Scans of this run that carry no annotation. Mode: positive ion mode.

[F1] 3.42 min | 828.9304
strong (>30%): 341.1727
medium (5-30%): 226.1031 244.1154 342.1757 434.1987 526.2658 644.3399 645.3432 673.3386 674.3412

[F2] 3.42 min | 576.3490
strong (>30%): 86.0690 183.1308 231.1549 390.7231 404.7204 405.2206 461.2662 574.3559
medium (5-30%): 391.2229 447.2641

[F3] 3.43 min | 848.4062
strong (>30%): 848.4050
medium (5-30%): 226.1028 341.1725 434.1986 663.8157 664.3198 677.8166 678.3152 839.3934
weak (<5%): 783.8729

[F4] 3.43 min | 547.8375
strong (>30%): 183.1308 211.1277 229.1394
medium (5-30%): 70.0359 86.0687 231.1562 263.1263 324.2175 376.2088 376.7070

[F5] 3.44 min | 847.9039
strong (>30%): 847.9025
medium (5-30%): 209.0769 226.1027 341.1730 434.1981 663.8160 664.3177 677.8152 678.3163 839.8932

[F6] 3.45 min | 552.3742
strong (>30%): 183.1306 211.1278 229.1397
medium (5-30%): 70.0359 181.0793 209.0750 226.1035 230.1415 244.1157 341.1732

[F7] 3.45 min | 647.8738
strong (>30%): 263.1262 360.1834
medium (5-30%): 183.1306 197.1120 211.1276 264.1284 361.1866 440.2456 523.2833 541.2949

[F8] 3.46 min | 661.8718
strong (>30%): 245.0989
medium (5-30%): 183.1310 246.1020 263.1255 298.1649 360.1834 397.2377 455.2589 496.3093 583.3226

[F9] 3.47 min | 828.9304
strong (>30%): 341.1729
medium (5-30%): 226.1037 244.1149 342.1757 434.1986 526.2662 644.3404 645.3434 673.3379 674.3412

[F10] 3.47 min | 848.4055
strong (>30%): 848.4053
medium (5-30%): 115.0621 209.0748 226.1025 263.1252 341.1712 434.1994 663.8146 677.8122 839.3873

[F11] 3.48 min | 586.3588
strong (>30%): 183.1308 211.1281 263.1259
medium (5-30%): 70.0358 86.0689 212.1304 217.1186 264.1294 324.2187 586.3580

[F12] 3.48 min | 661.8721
strong (>30%): 245.0993 360.1842
medium (5-30%): 70.0356 86.0689 183.1305 263.1264 298.1664 397.2389 496.3069 583.3214

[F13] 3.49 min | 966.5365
strong (>30%): 360.1835
medium (5-30%): 263.1262 361.1869 381.2064 409.2022 508.2734 509.2766 607.3437
weak (<5%): 480.2781

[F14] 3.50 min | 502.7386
strong (>30%): 120.0572 407.1885 429.2014 429.7038 502.7386
medium (5-30%): 358.6602 407.6897 420.1966 480.7243 481.2278

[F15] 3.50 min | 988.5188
strong (>30%): 360.1839 988.5184
medium (5-30%): 263.1271 361.1867 508.2734 960.4564 961.4587
weak (<5%): 409.2019 607.3452 841.4490

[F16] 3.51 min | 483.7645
strong (>30%): 169.1145 197.1114 263.1261 296.1859 360.1830 395.2578
medium (5-30%): 70.0359 140.0482 381.2065 409.2019

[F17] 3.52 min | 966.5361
strong (>30%): 360.1836
medium (5-30%): 263.1263 361.1866 381.2063 409.2023 480.2780 508.2737 509.2772 607.3445

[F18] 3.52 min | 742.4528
strong (>30%): 155.0614 183.1310 211.1281 324.2188 441.3022 625.3703 742.4510
medium (5-30%): 231.1550 399.1961 512.2845

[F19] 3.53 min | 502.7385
strong (>30%): 120.0571 167.0620 407.1881 429.2016 429.7021 502.7379
medium (5-30%): 358.6587 407.6895 420.1982 480.7234

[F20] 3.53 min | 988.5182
strong (>30%): 988.5181
medium (5-30%): 360.1838 361.1866 960.4573
weak (<5%): 189.0688 263.1268 409.2008 508.2718 841.4459 961.4565

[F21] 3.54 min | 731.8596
strong (>30%): 263.1258
medium (5-30%): 70.0358 166.0666 209.0757 217.1176 226.1401 264.1288 340.1233 714.3835 715.3873

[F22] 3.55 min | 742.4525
strong (>30%): 155.0614 183.1313 189.0691 211.1279 231.1554 324.2183 441.3020 484.2894 625.3707 742.4521

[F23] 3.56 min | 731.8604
strong (>30%): 263.1261
medium (5-30%): 70.0360 130.9787 166.0668 217.1173 226.1399 264.1295 340.1238 622.0292 714.3831

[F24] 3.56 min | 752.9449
strong (>30%): 263.1261 360.1834
medium (5-30%): 264.1303 361.1870 751.4382
weak (<5%): 362.1889

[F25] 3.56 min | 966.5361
strong (>30%): 360.1834
medium (5-30%): 169.1142 263.1259 361.1864 381.2050 409.2016 508.2745 509.2761 607.3412
weak (<5%): 480.2754

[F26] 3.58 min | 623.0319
strong (>30%): 477.9855 540.0040 558.0151 623.0317
medium (5-30%): 331.9440 393.9639 413.9702 415.9668 455.9823 475.9894

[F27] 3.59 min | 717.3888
strong (>30%): 245.0995 381.2051 409.2020 508.2732 583.3221
medium (5-30%): 169.1144 310.1302 455.2603 480.2776 584.3243

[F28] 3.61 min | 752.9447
strong (>30%): 263.1262 360.1836
medium (5-30%): 264.1293 361.1866 751.4373
weak (<5%): 638.3516

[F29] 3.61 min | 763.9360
strong (>30%): 360.1834 707.3922 707.8940
medium (5-30%): 86.0689 183.1307 211.1279 263.1259 361.1870 708.3954 763.9350

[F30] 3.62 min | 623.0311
strong (>30%): 477.9855 540.0035 558.0146 623.0312
medium (5-30%): 331.9450 393.9633 413.9712 415.9668 455.9827 475.9897

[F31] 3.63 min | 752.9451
strong (>30%): 263.1263 360.1833
medium (5-30%): 264.1288 361.1865 751.4374
weak (<5%): 638.3506

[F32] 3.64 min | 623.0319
strong (>30%): 477.9847 540.0039 558.0147 623.0308
medium (5-30%): 331.9442 393.9639 413.9707 415.9670 455.9833 475.9894

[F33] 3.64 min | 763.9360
strong (>30%): 263.1259 360.1835 707.3914 707.8948
medium (5-30%): 70.0356 183.1309 211.1275 361.1862 708.3947 763.9341

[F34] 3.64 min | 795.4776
strong (>30%): 86.0686 183.1309 211.1283 231.1556 263.1245 280.1531 308.1504 326.1622 441.3018 795.4764

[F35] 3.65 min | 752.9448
strong (>30%): 263.1261 360.1836
medium (5-30%): 264.1294 361.1870
weak (<5%): 638.3514 751.4371

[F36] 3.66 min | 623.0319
strong (>30%): 477.9855 540.0038 558.0140 623.0314
medium (5-30%): 331.9446 393.9637 413.9705 415.9657 455.9822 475.9896

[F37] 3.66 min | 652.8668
strong (>30%): 116.0465 169.1142 310.1289 342.1724 381.2061 409.2023 455.2609 508.2725 583.3223
medium (5-30%): 584.3253

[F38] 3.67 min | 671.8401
strong (>30%): 183.1305 623.3123 623.8144 671.8387
medium (5-30%): 536.2773 600.3107 600.8086 601.3070 614.8024 624.3128

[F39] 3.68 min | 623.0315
strong (>30%): 477.9851 540.0038 558.0150 623.0316
medium (5-30%): 331.9452 393.9633 413.9703 415.9663 455.9824 475.9895

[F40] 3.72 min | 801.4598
strong (>30%): 169.1142 211.1278 338.1249 342.2283 409.2021 437.1973
medium (5-30%): 183.1320 189.0707 197.1123 550.2874

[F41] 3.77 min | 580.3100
strong (>30%): 70.0360 86.0691 118.0628 169.1142 231.1552 424.2057
medium (5-30%): 195.0595 197.1112 213.0698 241.0678

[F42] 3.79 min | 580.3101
strong (>30%): 70.0360 86.0694 169.1142 231.1559 263.1258
medium (5-30%): 118.0622 167.0627 195.0598 197.1115 424.2064

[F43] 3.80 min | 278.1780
strong (>30%): 91.0275 105.0447 117.0459 155.0650 179.0666 191.0678 203.0686 205.0844 218.0933 233.1177

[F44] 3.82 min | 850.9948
strong (>30%): 169.1146 211.1278 231.1556 338.1259 409.2023 437.1976 441.3011 550.2855
medium (5-30%): 183.1310 438.1996

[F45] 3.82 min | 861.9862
strong (>30%): 858.9288 861.9852
medium (5-30%): 169.1144 409.2014 437.1981 742.4409 858.4252 859.4250 859.9262 860.4247

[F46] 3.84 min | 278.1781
strong (>30%): 91.0275 105.0448 117.0460 155.0650 179.0665 191.0679 203.0690 205.0842 218.0932 233.1177

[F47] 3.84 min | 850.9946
strong (>30%): 169.1144 183.1310 211.1282 231.1551 338.1251 409.2017 437.1970 441.3024 550.2824
medium (5-30%): 438.2007

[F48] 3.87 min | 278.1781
strong (>30%): 91.0276 105.0446 117.0457 155.0645 179.0664 191.0676 203.0682 205.0839 218.0931 233.1172

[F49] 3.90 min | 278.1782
strong (>30%): 91.0277 105.0446 117.0463 155.0653 191.0674 203.0665 204.0771 205.0834 218.0932 233.1176

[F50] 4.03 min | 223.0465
strong (>30%): 190.9836 207.0158 208.9954
medium (5-30%): 151.0035 169.0149 191.9838 208.0168 209.9971 210.9913
weak (<5%): 189.0040

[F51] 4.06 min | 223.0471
strong (>30%): 190.9834 207.0156 208.9954
medium (5-30%): 73.0177 169.0170 191.9832 196.9590 208.0151 209.9959 210.9918

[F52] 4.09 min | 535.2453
strong (>30%): 535.2452
medium (5-30%): 504.2242 513.2299 513.7346 521.2472 526.2385 526.7396 527.2401
weak (<5%): 520.2371 521.7497

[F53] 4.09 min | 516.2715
strong (>30%): 136.0535 184.1880
medium (5-30%): 70.0362 171.0551 199.0892 209.1739 227.0878 233.0785 307.0828 340.2519

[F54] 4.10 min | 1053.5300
strong (>30%): 1053.5289
medium (5-30%): 535.2465 535.7446 536.2487
weak (<5%): 189.0671 1014.5285 1015.5432 1025.4777 1031.5420 1032.5476

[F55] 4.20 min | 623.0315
strong (>30%): 477.9852 540.0040 558.0148 623.0312
medium (5-30%): 331.9444 393.9641 413.9709 415.9669 455.9833 475.9896

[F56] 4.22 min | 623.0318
strong (>30%): 477.9852 540.0032 558.0149 623.0313
medium (5-30%): 331.9441 393.9638 413.9706 415.9669 455.9826 475.9896

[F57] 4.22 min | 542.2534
strong (>30%): 542.2521
medium (5-30%): 511.2314 520.2418 520.7396 528.2527 533.2463 533.7452 534.2474
weak (<5%): 511.7369 524.2448

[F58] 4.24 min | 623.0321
strong (>30%): 477.9857 540.0037 558.0142 623.0308
medium (5-30%): 331.9443 393.9636 413.9706 415.9669 455.9821 475.9894

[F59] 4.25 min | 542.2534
strong (>30%): 542.2525
medium (5-30%): 129.0794 148.9904 520.2396 520.7437 527.2468 528.2544 533.2434 533.7459 534.2456

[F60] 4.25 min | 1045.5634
strong (>30%): 1011.5109 1012.5100 1028.5448 1045.5645
medium (5-30%): 227.0921 455.3261 1010.5293 1027.5568 1029.5391 1030.5427

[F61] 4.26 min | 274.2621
strong (>30%): 274.2617
medium (5-30%): 70.0360 106.0626 117.0476 130.9771 256.2484
weak (<5%): 102.0656 155.0643 191.0722 235.1655

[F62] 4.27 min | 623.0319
strong (>30%): 477.9856 540.0037 558.0150 623.0310
medium (5-30%): 331.9445 393.9644 413.9709 415.9671 455.9830 475.9896

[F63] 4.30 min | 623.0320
strong (>30%): 477.9855 540.0038 558.0137 623.0315
medium (5-30%): 331.9446 393.9640 413.9702 415.9668 455.9832 475.9898

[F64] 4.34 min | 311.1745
strong (>30%): 153.0333 209.1007
medium (5-30%): 111.0194 125.0364 181.0305 181.1031 191.0890 210.1044 237.0979
weak (<5%): 130.9791

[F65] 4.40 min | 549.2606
strong (>30%): 549.2599
medium (5-30%): 129.0802 136.0534 155.0589 263.1266 527.2469 527.7471 540.2546 540.7473 541.2453

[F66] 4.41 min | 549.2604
strong (>30%): 549.2585
medium (5-30%): 518.2441 518.7411 527.2469 527.7453 535.2669 540.2538 540.7573 541.2556
weak (<5%): 169.1147

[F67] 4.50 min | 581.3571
strong (>30%): 182.0989 223.1326 251.1288
medium (5-30%): 136.0911 143.0644 145.0795 157.0787 164.0857 209.1143 432.2462

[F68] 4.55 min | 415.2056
strong (>30%): 119.0616
medium (5-30%): 107.0597 120.0651 135.0585
weak (<5%): 91.0275

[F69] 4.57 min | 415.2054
strong (>30%): 119.0617
medium (5-30%): 107.0602 120.0661 135.0582

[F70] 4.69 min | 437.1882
strong (>30%): 437.1878
medium (5-30%): 84.0154 84.0574 129.0787 136.0532 226.1418 299.2448 303.1075
weak (<5%): 110.0473 119.0272

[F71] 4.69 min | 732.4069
strong (>30%): 102.0289 115.0624 136.0539 226.1031 384.2662 622.0316 644.0092
medium (5-30%): 254.2368 356.2740 377.0072

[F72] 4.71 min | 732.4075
strong (>30%): 102.0290 115.0624 136.0536 148.9912 226.1022 384.2649 622.0306 644.0095
medium (5-30%): 254.2350 356.2721

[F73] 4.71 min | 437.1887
strong (>30%): 437.1858
medium (5-30%): 70.0362 148.9900 226.1375 268.2509 299.2472 303.1108
weak (<5%): 120.0593 129.0794 136.0516

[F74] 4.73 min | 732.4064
strong (>30%): 115.0630 130.9773 136.0528 148.9915 226.1013 254.2340 377.0080 384.2737 622.0291 644.0076

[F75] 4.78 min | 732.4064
strong (>30%): 130.9796 148.9918 377.0083 622.0275 644.0056
medium (5-30%): 136.0542 150.9911 226.1036 461.1856 623.0310

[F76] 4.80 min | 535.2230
strong (>30%): 461.1833
medium (5-30%): 129.0802 167.0001 263.1257 405.1564 423.1654 443.1712 462.1883 463.1854 479.1953

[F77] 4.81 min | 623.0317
strong (>30%): 477.9850 540.0037 558.0152 623.0312
medium (5-30%): 331.9450 393.9634 413.9706 415.9658 455.9822 475.9900

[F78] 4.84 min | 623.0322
strong (>30%): 477.9853 540.0040 558.0151 623.0320
medium (5-30%): 331.9449 393.9640 413.9709 415.9667 455.9831 475.9899

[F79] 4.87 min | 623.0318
strong (>30%): 477.9858 540.0039 558.0152 623.0317
medium (5-30%): 331.9448 393.9641 413.9709 415.9670 455.9825 475.9894

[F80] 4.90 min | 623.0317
strong (>30%): 477.9859 540.0037 558.0145 623.0314
medium (5-30%): 331.9447 393.9640 413.9710 415.9666 455.9827 475.9901

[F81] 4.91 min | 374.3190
strong (>30%): 130.9789 255.2177
medium (5-30%): 98.9488 110.0465 148.9919 167.0035 223.0313 256.2216 318.2366 331.1118

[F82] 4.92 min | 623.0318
strong (>30%): 477.9857 540.0046 558.0145 623.0318
medium (5-30%): 331.9438 393.9635 413.9702 415.9659 455.9832 475.9897

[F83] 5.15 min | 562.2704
strong (>30%): 283.2518
medium (5-30%): 105.0442 130.9792 148.9915 244.0703 284.2536 489.2168
weak (<5%): 179.0905 482.3140

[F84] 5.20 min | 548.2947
strong (>30%): 548.2949
medium (5-30%): 105.0430 121.0424 475.2025 545.2827 546.4944

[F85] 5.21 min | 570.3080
strong (>30%): 570.3101
medium (5-30%): 105.0450 219.0540 419.1761

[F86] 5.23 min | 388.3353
strong (>30%): 132.0795 283.2521
medium (5-30%): 114.0674 133.0833 150.0916 284.2564 388.3370
weak (<5%): 88.0495

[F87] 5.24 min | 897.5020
strong (>30%): 897.5029
medium (5-30%): 132.1818

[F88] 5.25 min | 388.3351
strong (>30%): 132.0796 283.2511
medium (5-30%): 114.0674 133.0819 150.0906 284.2558 388.3335

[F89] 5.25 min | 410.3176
strong (>30%): 132.0789 410.3161
medium (5-30%): 114.0657 130.9804
weak (<5%): 133.0822 283.2541

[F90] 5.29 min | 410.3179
strong (>30%): 132.0792 410.3168
medium (5-30%): 133.0835

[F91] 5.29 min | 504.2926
strong (>30%): 283.2512
medium (5-30%): 102.0665 284.2554 504.2904
weak (<5%): 380.3052

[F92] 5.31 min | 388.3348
strong (>30%): 132.0792 225.0275 283.2513
medium (5-30%): 114.0671 150.0913 223.0490 226.0286 284.2556 299.0514 388.3331

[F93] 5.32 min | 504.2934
strong (>30%): 283.2523
medium (5-30%): 130.9800 191.0928 284.2544 380.3027 385.1732 504.2885
weak (<5%): 451.1951

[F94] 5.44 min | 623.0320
strong (>30%): 477.9858 540.0038 558.0158 623.0322
medium (5-30%): 331.9443 393.9639 413.9695 415.9673 455.9828 475.9893

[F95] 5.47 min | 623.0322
strong (>30%): 477.9851 540.0038 558.0148 623.0312
medium (5-30%): 331.9448 393.9641 413.9707 415.9671 455.9825 475.9908

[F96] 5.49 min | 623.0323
strong (>30%): 477.9855 540.0044 558.0156 623.0319
medium (5-30%): 331.9444 393.9645 413.9718 415.9659 455.9822 475.9895

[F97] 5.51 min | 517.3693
strong (>30%): 517.3663
medium (5-30%): 297.2670
weak (<5%): 298.2720 438.3477

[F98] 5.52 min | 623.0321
strong (>30%): 477.9852 540.0040 558.0154 623.0307
medium (5-30%): 331.9442 393.9648 413.9719 415.9667 455.9828 475.9902

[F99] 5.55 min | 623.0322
strong (>30%): 477.9852 540.0038 558.0146 623.0316
medium (5-30%): 331.9442 393.9636 413.9711 415.9666 455.9829 475.9895

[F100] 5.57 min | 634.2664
strong (>30%): 311.2840
medium (5-30%): 204.0122 312.2859 368.3414 369.3439 510.2802 511.2873 634.2677

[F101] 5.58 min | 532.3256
strong (>30%): 311.2826
medium (5-30%): 102.0648 312.2862 408.3391 529.3282 532.3282

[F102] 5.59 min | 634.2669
strong (>30%): 311.2850 510.2800
medium (5-30%): 204.0136 312.2873 368.3427 369.3493 511.2842 634.2639
weak (<5%): 142.9169 313.2937

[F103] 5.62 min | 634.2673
strong (>30%): 311.2851 312.2883 510.2811
medium (5-30%): 142.9186 204.0135 368.3475 369.3544 511.2848 512.2819 634.2645

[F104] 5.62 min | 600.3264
strong (>30%): 438.3533 600.3273
medium (5-30%): 105.0442 331.1667 439.3523

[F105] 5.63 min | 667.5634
strong (>30%): 115.0627 369.2997 667.5630
medium (5-30%): 116.0467 116.0643 237.2070 333.2779 351.2920 352.2783 353.2827

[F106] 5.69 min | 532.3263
strong (>30%): 311.2842
medium (5-30%): 102.0653 312.2874 363.1640 532.3245
weak (<5%): 408.3391

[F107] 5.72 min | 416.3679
strong (>30%): 132.0793 311.2840
medium (5-30%): 114.0669 150.0910 312.2874 416.3675
weak (<5%): 133.0838

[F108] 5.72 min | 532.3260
strong (>30%): 311.2841
medium (5-30%): 102.0655 312.2885 363.1651 408.3389 532.3256

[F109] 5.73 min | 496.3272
strong (>30%): 132.0795 150.0914 212.0431 230.0545 311.2838
medium (5-30%): 213.0443 231.0571 312.2874 416.3671 441.2108

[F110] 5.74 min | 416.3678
strong (>30%): 132.0795 311.2839
medium (5-30%): 114.0677 150.0915 312.2874 416.3661
weak (<5%): 88.0488 133.0817

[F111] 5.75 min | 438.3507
strong (>30%): 132.0796 438.3495
medium (5-30%): 114.0673 133.0820

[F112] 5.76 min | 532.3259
strong (>30%): 311.2820 363.1629
medium (5-30%): 102.0651 103.0698 251.0334 307.0967 312.2861 349.1736 419.2281 532.3242

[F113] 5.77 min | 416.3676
strong (>30%): 132.0794 311.2843
medium (5-30%): 114.0675 133.0829 150.0922 312.2879 416.3657

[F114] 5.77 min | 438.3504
strong (>30%): 132.0793 438.3499
weak (<5%): 114.0663

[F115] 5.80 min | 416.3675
strong (>30%): 132.0795 311.2847
medium (5-30%): 114.0665 133.0826 150.0928 312.2876 416.3689

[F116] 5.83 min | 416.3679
strong (>30%): 132.0801 311.2835 312.2852
medium (5-30%): 70.0348 114.0686 416.3669
weak (<5%): 150.0915 251.0320

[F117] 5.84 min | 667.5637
strong (>30%): 115.0627 351.2932 352.2795 369.3040 667.5637
medium (5-30%): 70.0356 116.0467 333.2802 353.2769 370.3098

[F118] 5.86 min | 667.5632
strong (>30%): 115.0626 351.2910 352.2802 369.3063 667.5607
medium (5-30%): 70.0360 116.0466 133.0747 333.2830 353.2805

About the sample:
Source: Roseomonas sp.
Acquired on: impact HD
Study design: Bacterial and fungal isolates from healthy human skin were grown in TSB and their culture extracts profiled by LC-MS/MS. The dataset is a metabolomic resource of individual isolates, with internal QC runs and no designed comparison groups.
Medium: TSB
Setting: human skin isolate
Extract: SPE HLB, 100% MeOH elution
Material: culture extract of skin isolate
Title: Human Skin Microbiome Isolates
Keywords: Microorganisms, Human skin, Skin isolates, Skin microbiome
